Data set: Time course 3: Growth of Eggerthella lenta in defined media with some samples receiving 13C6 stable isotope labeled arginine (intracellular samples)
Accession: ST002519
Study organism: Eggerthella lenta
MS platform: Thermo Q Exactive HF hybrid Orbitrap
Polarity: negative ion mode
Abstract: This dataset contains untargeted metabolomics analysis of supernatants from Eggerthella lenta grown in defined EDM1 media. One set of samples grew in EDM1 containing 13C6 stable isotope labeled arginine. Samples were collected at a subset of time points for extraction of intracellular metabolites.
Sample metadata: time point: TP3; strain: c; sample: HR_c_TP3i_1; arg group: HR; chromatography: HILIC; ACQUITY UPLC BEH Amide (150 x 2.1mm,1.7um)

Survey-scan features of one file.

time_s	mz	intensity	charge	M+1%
506	335.891	3.1e4	-	-
506	187.861	2.8e4	-	-
506	315.834	2.7e4	-	-
506	170.833	2.7e4	-	-
506	90.934	2.1e4	-	-
506	155.866	2.0e4	-	-
506	367.907	2.0e4	-	-
506	328.904	1.9e4	-	-
506	317.831	1.9e4	-	-
506	243.900	1.9e4	-	-
506	275.906	1.8e4	-	-
506	219.846	1.8e4	-	-
506	267.848	1.6e4	-	-
506	168.836	1.5e4	-	-
506	254.927	1.5e4	-	-
506	159.887	1.4e4	-	-
506	257.857	1.4e4	-	-
506	144.943	1.4e4	-	-
506	167.837	1.4e4	-	-
507	119.947	7.1e4	-	-
507	134.865	5.6e4	-	-
507	248.961	5.4e4	-	-
507	197.963	5.4e4	-	-
507	207.919	3.9e4	-	-
507	135.895	3.3e4	-	-
507	121.944	2.9e4	-	-
507	153.869	2.4e4	-	-
507	160.842	2.0e4	-	-
507	170.871	1.7e4	-	-
507	229.874	1.4e4	-	-
507	169.834	1.4e4	-	-
507	147.963	1.4e4	-	-
507	212.911	1.3e4	-	-
507	136.863	2.4e4	-	-
507	325.863	2.0e4	-	-
507	264.882	1.9e4	-	-
507	239.903	1.8e4	-	-
507	112.965	1.6e4	-	-
507	104.954	1.5e4	-	-
507	408.824	1.5e4	-	-
507	332.870	1.3e4	-	-
509	194.924	2.2e4	-	-
510	102.020	1.1e5	-	-
510	164.039	9.5e4	-	-
510	214.880	3.6e4	-	-
510	232.026	2.4e4	-	-
510	256.847	1.9e4	-	-
510	312.837	1.5e4	-	-
510	96.970	1.4e5	-	-
510	196.895	3.3e4	-	-
510	112.989	1.9e4	-	-
510	91.008	1.8e4	-	-
510	115.926	1.8e4	-	-
512	213.049	1.0e5	1	16
512	230.040	4.5e4	-	-
512	281.037	3.2e4	-	-
512	150.079	2.2e4	-	-
512	244.987	2.2e4	-	-
512	127.051	1.9e4	-	-
512	290.992	1.9e4	-	-
512	284.980	1.5e4	-	-
512	203.021	1.4e4	-	-
512	265.021	1.4e4	-	-
513	102.020	1.1e5	-	-
513	224.909	2.1e4	-	-
513	100.915	2.1e4	-	-
514	272.087	3.0e4	-	-
515	203.937	4.2e4	-	-
515	231.921	4.1e4	-	-
515	267.953	1.7e4	-	-
515	142.968	1.5e4	-	-
516	203.960	1.9e5	-	-
516	299.047	1.9e5	1	8
516	217.064	1.6e5	1	6
516	130.051	1.6e5	-	-
516	233.930	1.6e5	-	-
516	367.033	1.5e5	-	-
516	159.971	1.5e5	-	-
516	262.998	1.3e5	-	-
516	211.989	1.2e5	-	-
516	72.009	1.2e5	-	-
516	175.018	1.2e5	-	-
516	245.964	1.2e5	-	-
516	350.006	1.0e5	-	-
516	161.994	1.0e5	-	-
516	298.974	1.0e5	-	-
516	186.934	9.4e4	-	-
516	209.078	7.8e4	-	-
516	376.990	7.4e4	-	-
516	368.040	7.1e4	-	-
516	342.000	7.1e4	-	-
516	436.027	7.1e4	-	-
516	242.969	5.2e4	-	-
516	202.012	5.0e4	-	-
516	390.871	5.0e4	-	-
516	297.966	5.0e4	-	-
516	247.034	4.3e4	-	-
516	291.982	3.7e4	-	-
516	312.951	3.7e4	-	-
516	189.940	3.4e4	-	-
516	246.962	3.3e4	-	-
516	304.000	3.3e4	-	-
516	389.015	3.3e4	-	-
516	330.985	3.1e4	-	-
516	300.971	2.9e4	-	-
516	362.876	2.9e4	-	-
516	370.040	2.7e4	-	-
516	426.072	2.6e4	-	-
516	312.999	2.5e4	-	-
516	411.983	2.4e4	-	-
516	264.998	2.4e4	-	-
516	147.030	2.3e4	-	-
516	114.949	2.1e4	-	-
516	290.037	2.0e4	-	-
516	259.995	1.9e4	-	-
516	299.964	1.9e4	-	-
516	307.008	1.8e4	-	-
516	63.993	1.7e4	-	-
516	165.019	1.7e4	-	-
516	494.058	1.7e4	-	-
516	360.974	1.7e4	-	-
516	440.023	1.7e4	-	-
516	277.921	1.7e4	-	-
516	435.022	1.5e4	-	-
516	278.000	1.5e4	-	-
516	200.023	1.5e4	-	-
516	132.030	1.4e4	-	-
516	85.999	1.4e4	-	-
516	61.241	1.3e4	-	-
516	113.941	1.3e4	-	-
516	116.072	1.4e5	-	-
516	188.942	1.1e5	1	19
516	223.994	1.0e5	-	-
516	240.010	1.0e5	-	-
516	290.969	9.7e4	1	18
516	141.960	8.1e4	-	-
516	185.947	6.5e4	-	-
516	135.030	6.1e4	-	-
516	193.931	4.7e4	-	-
516	157.931	4.6e4	-	-
516	143.952	3.0e4	-	-
516	258.979	2.9e4	-	-
516	504.015	2.7e4	-	-
516	438.028	2.6e4	-	-
516	293.176	2.3e4	-	-
516	198.958	2.1e4	-	-
516	160.971	2.0e4	-	-
516	103.737	1.9e4	-	-
516	359.968	1.8e4	-	-
516	84.009	1.7e4	-	-
516	325.993	1.7e4	-	-
516	324.987	1.5e4	-	-
516	327.993	1.4e4	-	-
517	104.017	1.7e5	-	-
517	163.991	3.5e4	-	-
517	140.986	3.5e4	-	-
517	249.942	3.3e4	-	-
517	142.944	3.1e4	-	-
517	61.980	2.7e4	-	-
517	184.963	1.9e4	-	-
517	149.046	1.6e4	-	-
517	261.954	1.4e4	-	-
517	247.990	1.4e4	-	-
518	89.024	1.7e5	-	-
518	102.020	1.4e5	-	-
518	116.952	3.2e4	-	-
518	116.906	2.5e4	-	-
518	229.908	2.0e4	-	-
518	282.946	2.0e4	-	-
518	137.036	2.0e4	-	-
518	393.980	1.7e4	-	-
518	117.056	1.6e4	-	-
518	220.950	1.6e4	-	-
518	187.997	1.6e4	-	-
518	116.997	1.5e4	-	-
518	117.043	1.5e4	-	-
518	212.131	1.5e4	-	-
518	248.922	1.9e5	-	-
518	101.934	1.4e5	-	-
518	243.953	6.6e4	-	-
518	91.019	5.7e4	-	-
518	307.997	3.1e4	-	-
518	249.966	2.8e4	-	-
518	146.999	2.4e4	-	-
518	221.903	2.3e4	-	-
518	311.941	2.0e4	-	-
518	249.922	1.9e4	-	-
518	195.928	1.5e4	-	-
518	444.978	1.4e4	-	-
518	205.961	1.4e4	-	-
518	329.977	1.3e4	-	-
519	271.948	3.2e4	-	-
519	146.933	2.4e4	-	-
519	135.895	2.2e4	-	-
519	298.941	1.8e4	-	-
519	154.928	1.7e4	-	-
519	212.020	1.7e4	-	-
519	251.966	1.4e4	-	-
520	134.895	1.9e5	-	-
520	223.909	5.4e4	-	-
520	317.953	2.6e4	-	-
520	131.046	2.3e4	-	-
520	184.916	1.8e4	-	-
520	339.935	1.6e4	-	-
520	256.847	1.4e4	-	-
521	129.976	1.0e5	-	-
521	177.903	7.7e4	-	-
521	273.891	5.4e4	-	-
521	132.868	4.3e4	-	-
521	258.916	4.0e4	-	-
521	161.914	3.7e4	-	-
521	134.865	3.0e4	-	-
521	115.899	2.7e4	-	-
521	102.957	2.6e4	-	-
521	181.947	2.5e4	-	-
521	229.901	2.5e4	-	-
521	326.904	2.3e4	-	-
521	180.900	2.1e4	-	-
521	180.973	2.0e4	-	-
521	404.105	2.0e4	-	-
521	335.891	1.8e4	-	-
521	240.871	1.8e4	-	-
521	187.861	1.7e4	-	-
521	294.831	1.7e4	-	-
521	170.833	1.6e4	-	-
521	91.009	1.6e4	-	-
521	144.943	1.4e4	-	-
521	144.893	1.4e4	-	-
521	147.963	1.4e4	-	-
521	237.871	1.3e4	-	-
521	160.936	6.1e4	-	-
521	199.851	3.0e4	-	-
521	207.919	2.3e4	-	-
521	136.863	1.5e4	-	-
521	189.858	1.4e4	-	-
521	295.052	1.3e4	-	-
522	116.072	1.4e5	-	-
522	168.028	5.0e4	-	-
522	273.071	3.7e4	-	-
522	183.971	3.4e4	-	-
522	201.981	2.5e4	-	-
522	253.006	2.5e4	-	-
522	204.005	2.3e4	-	-
522	287.987	2.1e4	-	-
522	159.939	1.9e4	-	-
522	257.819	1.9e4	-	-
523	213.880	1.9e5	-	-
523	231.024	1.5e5	-	-
523	96.970	1.5e5	-	-
523	214.033	1.3e5	1	12
523	245.971	1.2e5	-	-
523	151.063	1.2e5	-	-
523	315.081	9.0e4	-	-
523	236.015	7.6e4	-	-
523	102.056	7.6e4	-	-
523	215.877	7.6e4	-	-
523	163.897	6.7e4	-	-
523	286.974	4.5e4	-	-
523	214.880	4.4e4	-	-
523	266.005	4.3e4	-	-
523	316.909	4.0e4	-	-
523	285.964	4.0e4	-	-
523	255.822	2.7e4	-	-
523	204.932	2.7e4	-	-
523	313.958	2.6e4	-	-
523	354.962	2.0e4	-	-
523	143.916	1.8e4	-	-
523	247.971	1.6e4	-	-
523	178.903	1.4e4	-	-
523	315.834	1.4e4	-	-
524	119.908	1.9e4	-	-
524	349.144	6.0e4	-	-
525	265.086	1.2e5	-	-
525	327.162	4.7e4	-	-
525	320.027	3.6e4	-	-
525	147.927	2.0e4	-	-
525	391.871	1.8e4	-	-
525	478.140	1.7e4	-	-
525	216.027	1.6e4	-	-
525	506.147	1.5e4	-	-
525	240.064	1.4e4	-	-
526	382.203	1.2e5	-	-
526	300.067	7.5e4	-	-
526	135.030	6.7e4	-	-
526	586.305	6.6e4	-	-
526	90.988	5.1e4	-	-
526	237.084	4.4e4	-	-
526	363.229	4.2e4	-	-
526	354.201	3.4e4	-	-
526	366.039	2.9e4	-	-
526	399.181	2.5e4	-	-
526	238.087	1.9e4	-	-
526	279.031	1.9e4	-	-
526	184.890	1.5e4	-	-
526	590.240	1.5e4	-	-
526	274.014	1.5e4	-	-
527	217.030	1.9e5	-	-
527	181.106	1.9e5	-	-
527	116.072	1.2e5	-	-
527	596.260	1.2e5	-	-
527	294.102	1.0e5	-	-
527	235.041	1.0e5	-	-
527	242.101	8.8e4	-	-
527	163.082	8.1e4	-	-
527	362.221	7.7e4	-	-
527	377.187	7.5e4	1	42
527	359.218	5.5e4	-	-
527	263.031	5.1e4	-	-
527	178.102	5.1e4	-	-
527	218.082	4.9e4	-	-
527	598.261	4.4e4	-	-
527	90.307	4.2e4	-	-
527	137.096	3.6e4	-	-
527	138.104	3.5e4	-	-
527	90.308	3.1e4	-	-
527	595.257	2.7e4	-	-
527	112.999	2.7e4	-	-
527	100.915	2.3e4	-	-
527	503.166	2.3e4	-	-
527	384.204	2.2e4	-	-
527	141.031	2.0e4	-	-
527	187.889	1.9e4	-	-
527	144.046	1.9e4	-	-
527	481.184	1.9e4	-	-
527	226.114	1.8e4	-	-
527	158.939	1.7e4	-	-
527	188.946	1.7e4	-	-
527	218.030	1.7e4	-	-
527	215.082	1.6e4	-	-
527	365.047	1.5e4	-	-
527	89.025	1.8e5	-	-
527	96.970	1.8e5	-	-
527	270.223	1.5e5	-	-
527	130.051	1.5e5	-	-
527	216.085	1.4e5	-	-
527	175.925	2.6e4	-	-
527	265.125	2.3e4	-	-
527	451.339	2.2e4	-	-
527	361.022	2.1e4	-	-
527	165.041	2.1e4	-	-
527	100.953	2.0e4	-	-
527	277.082	1.6e4	-	-
527	130.936	1.6e4	-	-
527	141.002	1.3e4	-	-
528	461.150	6.5e4	-	-
528	238.067	3.9e4	-	-
528	231.999	3.6e4	-	-
528	463.150	1.9e4	-	-
528	359.019	1.7e4	-	-
528	513.121	1.5e4	-	-
528	460.145	1.4e4	-	-
528	468.185	1.4e4	-	-
528	529.137	1.3e4	-	-
529	522.225	1.0e5	-	-
529	326.039	6.6e4	-	-
529	247.093	2.3e4	-	-
529	394.026	2.6e4	-	-
530	99.926	2.0e5	-	-
530	248.922	1.2e5	1	10
530	299.919	3.6e4	-	-
530	115.899	2.9e4	-	-
530	221.903	1.9e4	-	-
530	384.071	1.8e4	-	-
530	112.990	1.3e4	-	-
531	89.025	1.8e5	1	4
531	117.929	1.5e5	-	-
531	130.051	1.3e5	-	-
531	163.897	7.8e4	-	-
531	316.084	6.7e4	-	-
531	192.900	2.9e4	-	-
531	165.894	2.6e4	-	-
531	143.916	2.0e4	-	-
531	316.910	1.8e4	-	-
531	144.955	1.6e4	-	-
531	229.874	1.3e4	-	-
531	178.903	1.3e4	-	-
531	333.074	1.3e4	-	-
532	96.970	2.0e5	-	-
532	223.909	6.1e4	-	-
532	273.891	5.0e4	-	-
532	265.851	1.8e4	-	-
532	189.013	1.7e4	-	-
532	115.916	1.4e4	-	-
532	161.046	3.2e4	-	-
532	439.086	2.2e4	-	-
533	377.086	1.1e5	1	14
533	455.102	8.3e4	1	18
533	341.109	3.7e4	-	-
533	459.046	3.3e4	1	25
533	441.034	2.3e4	-	-
533	523.090	1.7e4	-	-
533	179.056	1.4e4	-	-
533	146.928	1.4e4	-	-
534	132.868	6.6e4	-	-
534	171.911	1.9e4	-	-
534	172.023	1.7e4	-	-
534	135.011	1.5e4	-	-
534	267.848	1.3e4	-	-
535	111.020	1.3e5	-	-
535	177.903	8.3e4	-	-
